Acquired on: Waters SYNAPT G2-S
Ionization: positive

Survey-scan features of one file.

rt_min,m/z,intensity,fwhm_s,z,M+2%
6.82,563.349,4.9e3,29,-,-
6.82,227.071,4.5e3,26,-,-
6.82,318.208,4.2e3,47,-,-
6.82,275.200,3.0e3,64,-,-
6.82,545.341,2.4e3,43,-,-
6.82,257.190,1.8e3,59,-,-
6.82,319.189,1.6e3,29,-,-
6.88,533.306,4.8e3,21,-,-
6.88,419.239,3.8e3,17,-,-
6.88,163.149,3.5e3,29,-,-
6.88,257.226,3.5e3,12,-,-
6.88,309.167,3.2e3,33,-,-
6.88,521.270,3.1e3,16,-,-
6.88,112.076,2.4e3,21,-,-
6.88,307.151,1.5e3,81,-,-
6.88,417.222,1.5e3,26,-,-
6.96,347.184,4.7e3,29,-,-
6.96,283.242,4.2e3,22,-,-
6.96,207.174,3.3e3,25,-,-
6.96,367.207,2.5e3,59,-,-
6.96,375.214,2.4e3,42,-,-
6.96,541.298,1.8e3,46,-,-
6.96,361.237,1.3e3,29,-,-
7.02,381.315,5.2e3,25,-,-
7.02,563.282,3.8e3,17,1,-
7.02,455.224,3.7e3,33,-,-
7.02,379.210,3.1e3,38,-,-
7.02,567.276,1.6e3,12,-,-
7.02,435.236,1.1e3,20,-,-
7.10,325.214,2.4e3,20,-,-
7.10,537.264,2.3e3,25,-,-
7.10,324.120,1.9e3,17,-,-
7.10,447.236,1.4e3,20,-,-
7.16,631.343,3.8e3,25,-,-
7.16,467.222,2.6e3,25,-,-
7.16,407.204,1.4e3,24,-,-
7.16,467.261,1.1e3,20,-,-
7.24,279.232,4.1e3,17,-,-
7.24,469.203,3.3e3,15,-,-
7.24,523.285,2.3e3,24,-,-
7.24,455.264,8.3e2,20,-,-
7.24,263.200,6.0e2,17,-,-
7.24,271.242,5.8e2,25,-,-
7.30,140.069,1.6e3,68,-,-
7.30,497.235,8.9e2,12,-,-
7.30,125.987,7.4e2,40,-,-
7.30,195.137,7.4e2,15,-,-
7.30,289.216,6.8e2,20,-,-
7.30,249.147,6.5e2,28,-,-
7.30,317.210,5.4e2,32,-,-
7.30,375.177,5.1e2,15,-,-
7.36,495.255,2.9e3,20,-,-
7.36,317.173,6.8e2,20,-,-
7.44,423.234,4.2e3,13,-,-
7.44,517.220,3.0e3,37,-,-
7.44,401.228,1.0e3,33,-,-
7.44,464.280,7.2e2,25,-,-
7.44,339.157,6.4e2,32,-,-
7.44,347.219,4.5e2,21,-,-
7.44,267.157,4.1e2,28,-,-
7.50,405.224,3.0e3,25,-,-
7.50,413.305,2.6e3,17,-,-
7.50,507.255,1.0e3,24,-,-
7.50,361.200,6.9e2,28,-,-
7.50,441.245,6.2e2,28,-,-
7.50,321.241,4.0e2,36,-,-
7.50,133.976,2.8e2,44,-,-
7.58,268.263,5.2e3,28,-,-
7.58,493.276,4.5e3,16,1,-
7.58,537.301,3.4e3,16,-,-
7.58,463.231,3.0e3,16,-,-
7.58,295.224,1.2e3,12,-,-
7.58,245.079,1.0e3,16,-,-
7.58,285.145,8.0e2,28,-,-
7.58,201.956,5.4e2,56,-,-
7.58,144.992,4.8e2,32,-,-
7.64,263.162,2.5e3,20,-,-
7.64,497.271,1.1e3,20,-,-
7.64,329.172,1.1e3,25,-,-
7.64,351.252,3.3e2,28,-,-
7.64,337.197,2.9e2,36,-,-
7.64,101.965,2.5e2,51,-,-
7.72,350.254,2.7e3,28,1,-
7.72,491.260,1.5e3,20,-,-
7.72,403.209,8.2e2,23,-,-
7.72,357.148,3.8e2,44,-,-
7.72,195.121,2.2e2,59,-,-
7.72,271.169,2.0e2,28,-,-
7.77,421.218,3.8e3,28,1,-
7.77,205.195,7.6e2,32,-,-
7.77,293.172,6.8e2,28,-,-
7.77,309.203,3.1e2,39,-,-
7.83,371.163,1.8e3,48,1,-
7.83,317.119,7.3e2,20,-,-
7.83,531.258,4.6e2,28,-,-
7.83,181.073,4.4e2,36,-,-
7.83,387.140,2.9e2,23,-,-
7.83,339.181,2.7e2,36,-,-
7.83,161.096,1.7e2,28,-,-
7.91,141.984,1.6e3,133,-,-
7.91,329.209,1.3e3,13,-,-
7.91,251.164,6.6e2,49,-,-
7.91,577.242,1.6e2,28,-,-
7.97,116.974,2.8e2,72,-,-
7.97,250.180,2.7e2,28,-,-
7.97,189.127,2.4e2,36,-,-
7.97,215.889,2.0e2,35,-,-
7.97,109.077,1.7e2,39,-,-
8.04,255.211,2.3e3,24,-,-
8.04,337.234,1.6e3,16,-,-
8.04,619.307,8.0e2,20,-,-
8.04,138.981,2.0e2,48,-,-
8.10,307.188,4.4e3,13,-,-
8.10,256.300,1.6e3,16,-,-
8.10,323.162,8.8e2,20,-,-
8.10,351.214,6.4e2,24,-,-
8.10,126.960,6.1e2,124,-,-
8.10,261.185,4.2e2,20,-,-
8.10,331.188,3.9e2,28,-,-
8.10,175.148,2.7e2,20,-,-
8.10,137.965,2.4e2,39,-,-
8.10,303.195,2.0e2,39,-,-
8.18,375.214,1.9e3,20,-,-
8.18,367.242,9.1e2,28,-,-
8.18,663.332,8.9e2,20,-,-
8.18,395.184,8.7e2,24,-,-
8.18,275.162,7.3e2,20,-,-
8.18,181.072,4.4e2,28,-,-
8.18,143.959,3.3e2,97,-,-
8.24,241.178,4.6e3,24,-,-
8.24,395.239,2.8e3,20,-,-
8.24,117.960,9.0e2,117,-,-
8.24,413.195,6.3e2,33,-,-
8.24,311.255,4.1e2,24,-,-
8.24,239.090,4.1e2,81,-,-
8.24,327.193,3.1e2,44,-,-
8.24,251.124,2.0e2,36,-,-
8.29,286.310,2.0e3,15,-,-
8.29,271.188,1.0e3,20,-,-
8.29,436.344,9.4e2,28,1,-
8.29,249.183,8.1e2,33,-,-
8.29,149.083,2.5e2,43,-,-
8.29,449.199,2.0e2,23,-,-
8.37,237.149,4.4e3,20,-,-
8.37,304.299,1.5e3,20,-,-
8.37,184.890,6.9e2,31,-,-
8.37,321.204,5.3e2,20,-,-
8.37,235.131,3.9e2,20,-,-
8.37,365.229,3.5e2,39,-,-
8.37,441.297,2.6e2,56,-,-
8.37,145.955,2.2e2,64,-,-
8.43,311.126,3.9e2,99,-,-
8.43,195.089,2.8e2,56,-,-
8.43,308.210,1.8e2,21,-,-
8.51,263.198,1.9e3,13,-,-
8.51,293.208,8.8e2,23,-,-
8.51,261.133,3.3e2,28,-,-
8.51,315.192,3.0e2,31,-,-
8.51,337.230,2.9e2,36,-,-
8.51,479.189,2.8e2,53,-,-
8.51,453.165,2.8e2,40,-,-
8.57,360.362,5.1e3,16,-,-
8.57,385.178,3.3e3,36,1,-
8.57,115.965,1.8e3,129,-,-
8.57,383.308,5.0e2,21,-,-
8.57,133.975,2.7e2,41,-,-
8.57,167.987,2.5e2,92,-,-
8.57,158.964,2.2e2,41,-,-
8.65,381.110,4.4e3,15,-,-
8.65,335.219,3.8e3,15,-,-
8.65,133.064,1.5e3,137,-,-
8.65,317.122,6.4e2,25,-,-
8.65,243.117,3.5e2,28,-,-
8.65,593.330,2.3e2,31,-,-
8.70,139.988,4.3e3,138,1,-
8.70,269.209,3.2e3,16,-,-
8.70,149.023,2.7e3,16,-,-
8.70,100.957,2.2e3,133,1,21
8.70,395.240,1.8e3,16,-,-
8.70,595.346,1.1e3,16,-,-
8.70,401.285,6.9e2,28,-,-
8.70,317.208,5.1e2,16,-,-
8.70,361.150,4.4e2,56,-,-
8.70,605.386,3.8e2,15,-,-
8.70,143.960,3.7e2,65,-,-
8.70,402.155,2.2e2,36,-,-
8.70,123.117,1.9e2,28,-,-
8.76,279.193,1.7e3,23,-,-
8.76,124.965,1.6e3,109,-,-
8.76,379.246,8.2e2,25,-,-
8.76,165.991,5.9e2,104,-,-
8.76,193.132,4.0e2,136,-,-
8.76,169.037,2.8e2,65,-,-
8.84,277.214,1.2e3,20,-,-
8.84,457.220,9.5e2,25,-,-
8.84,239.088,5.0e2,25,-,-
8.90,353.173,1.4e3,32,-,-
8.90,349.233,6.2e2,28,-,-
8.90,143.981,3.5e2,87,-,-
8.90,508.386,3.5e2,36,-,-
